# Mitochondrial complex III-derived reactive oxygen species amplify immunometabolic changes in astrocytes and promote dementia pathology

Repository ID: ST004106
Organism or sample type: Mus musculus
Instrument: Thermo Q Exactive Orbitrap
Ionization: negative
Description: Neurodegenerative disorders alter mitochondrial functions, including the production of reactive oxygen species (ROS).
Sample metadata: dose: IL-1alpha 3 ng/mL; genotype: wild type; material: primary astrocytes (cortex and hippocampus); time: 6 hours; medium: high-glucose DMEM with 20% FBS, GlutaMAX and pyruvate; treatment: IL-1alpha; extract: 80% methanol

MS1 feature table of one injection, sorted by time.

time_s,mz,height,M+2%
12,142.025,3.0e4,-
14,121.041,3.3e4,-
33,121.041,3.1e4,-
37,112.015,1.1e5,-
41,112.015,1.0e5,-
46,147.030,7.0e4,-
50,121.041,3.1e4,-
52,147.030,7.5e4,-
61,112.015,1.1e5,-
63,121.041,2.8e4,-
70,147.030,7.6e4,-
74,112.015,1.0e5,-
81,121.041,2.5e4,-
93,121.041,2.9e4,-
102,841.503,7.2e4,-
102,843.517,7.1e4,-
102,845.532,5.8e4,-
102,795.517,5.1e4,-
102,867.518,4.4e4,-
102,869.533,3.6e4,-
103,817.502,9.5e4,-
103,489.277,8.3e4,-
103,819.516,6.0e4,-
103,655.422,5.0e4,-
103,485.069,4.1e4,-
103,821.531,3.3e4,-
103,605.409,2.9e4,-
103,675.520,2.9e4,-
105,305.179,1.4e5,-
105,703.552,1.1e5,-
105,747.517,9.9e4,-
105,701.535,7.9e4,-
105,868.569,7.6e4,-
105,852.611,5.6e4,-
105,589.414,4.8e4,-
105,135.895,4.7e4,-
105,816.532,4.0e4,-
105,916.605,3.1e4,-
106,864.576,2.8e5,-
106,788.520,1.9e5,30
106,894.622,1.0e5,-
106,890.592,8.1e4,-
106,433.140,7.0e4,-
106,695.312,6.2e4,-
106,792.540,5.6e4,-
106,870.580,5.5e4,-
106,850.596,4.4e4,-
106,896.637,3.6e4,-
106,225.025,3.0e4,-
106,447.384,2.7e4,-
106,462.205,2.7e4,-
107,748.528,4.0e5,-
107,722.513,2.1e5,19
107,772.528,1.7e5,-
107,762.505,1.6e5,-
107,892.607,1.3e5,-
107,846.620,1.1e5,-
107,842.551,1.0e5,-
107,297.047,8.7e4,-
107,742.538,6.3e4,-
107,814.560,5.4e4,-
107,852.575,4.6e4,-
107,96.292,2.8e4,-
108,816.576,3.0e5,-
108,223.028,2.8e5,-
108,764.519,2.7e5,-
108,746.513,1.4e5,-
108,314.078,1.4e5,-
108,738.508,1.3e5,-
108,166.040,1.2e5,-
108,774.543,1.2e5,-
108,315.075,1.0e5,-
108,776.558,9.1e4,-
108,794.546,7.8e4,-
108,716.523,7.7e4,-
108,91.022,6.5e4,-
108,824.580,5.4e4,-
108,421.226,5.3e4,-
108,854.589,5.0e4,-
108,149.009,4.9e4,-
108,224.028,4.2e4,-
108,90.958,3.9e4,-
108,160.935,3.4e4,-
108,853.615,2.9e4,-
108,93.401,2.8e4,-
108,447.064,2.8e4,-
108,888.570,2.8e4,-
108,417.322,2.7e4,-
109,766.540,3.7e5,17
109,838.560,2.5e5,-
109,844.606,2.3e5,-
109,388.155,1.7e5,-
109,750.543,1.5e5,-
109,339.200,1.4e5,-
109,820.566,1.1e5,31
109,287.143,1.1e5,-
109,857.518,1.1e5,-
109,804.576,9.1e4,-
109,811.532,8.9e4,-
109,309.174,8.6e4,-
109,465.289,8.0e4,-
109,343.170,6.3e4,-
109,895.626,5.7e4,-
109,700.528,4.6e4,-
109,467.304,4.5e4,-
109,862.560,4.2e4,-
109,323.190,3.8e4,-
109,826.559,3.7e4,-
109,142.025,3.7e4,-
109,826.595,3.5e4,-
109,195.089,3.5e4,-
109,832.607,3.3e4,-
109,467.265,3.0e4,-
109,87.843,2.7e4,-
111,885.549,3.8e5,16
111,792.577,2.7e5,-
111,834.529,1.8e5,-
111,883.534,1.7e5,-
111,333.280,1.6e5,-
111,240.058,1.6e5,-
111,311.295,1.4e5,-
111,280.135,8.3e4,-
111,353.200,5.6e4,-
111,310.283,5.2e4,-
111,714.507,4.8e4,-
111,384.312,4.7e4,-
111,832.513,3.8e4,-
111,744.552,3.7e4,-
111,793.546,3.4e4,-
111,367.215,2.9e4,-
112,325.184,3.1e5,-
112,279.164,1.2e5,-
112,272.119,1.1e5,-
112,297.280,7.9e4,-
112,250.145,6.3e4,-
112,786.528,4.7e4,-
112,717.526,3.9e4,-
112,778.565,3.9e4,-
112,321.174,3.9e4,-
112,73.250,3.7e4,-
112,373.045,3.6e4,-
112,726.543,3.4e4,-
112,70.565,3.1e4,-
113,788.544,1.8e5,-
113,836.544,1.8e5,-
113,810.529,1.7e5,-
113,274.124,1.4e5,-
113,354.247,1.2e5,-
113,473.218,8.0e4,-
113,70.818,4.7e4,-
113,764.549,4.7e4,-
113,404.150,3.8e4,-
114,761.581,2.4e5,17
114,309.280,2.3e5,-
114,297.153,2.2e5,-
114,141.019,1.0e5,-
114,295.264,1.0e5,-
114,205.159,8.1e4,-
114,319.264,8.0e4,-
114,445.199,7.6e4,-
114,339.209,7.6e4,-
114,760.514,6.7e4,-
114,295.093,6.5e4,-
114,858.521,6.4e4,-
114,388.252,4.9e4,-
114,309.109,4.8e4,-
114,808.512,3.8e4,-
114,343.285,3.2e4,-
115,341.269,9.7e4,-
115,759.565,8.0e4,-
115,266.119,7.5e4,-
115,291.233,5.1e4,-
115,547.261,4.8e4,-
115,363.209,4.3e4,-
115,312.299,4.1e4,-
115,279.127,4.1e4,-
115,763.559,3.6e4,-
115,171.005,2.6e4,-
117,307.264,2.4e5,-
117,789.549,7.6e4,-
117,789.611,6.5e4,-
117,138.031,6.4e4,-
117,317.225,5.6e4,-
117,458.239,5.3e4,-
117,293.249,4.4e4,-
117,317.250,4.3e4,-
117,239.067,4.1e4,-
117,282.245,3.1e4,-
117,70.314,3.1e4,-
117,154.999,2.7e4,-
118,301.217,3.3e5,-
118,223.134,4.6e4,-
118,274.627,4.2e4,-
118,299.026,4.0e4,-
118,411.239,3.2e4,-
118,421.155,2.9e4,-
119,277.217,3.1e5,-
119,307.145,2.0e5,-
119,211.134,2.0e5,-
119,259.111,1.8e5,-
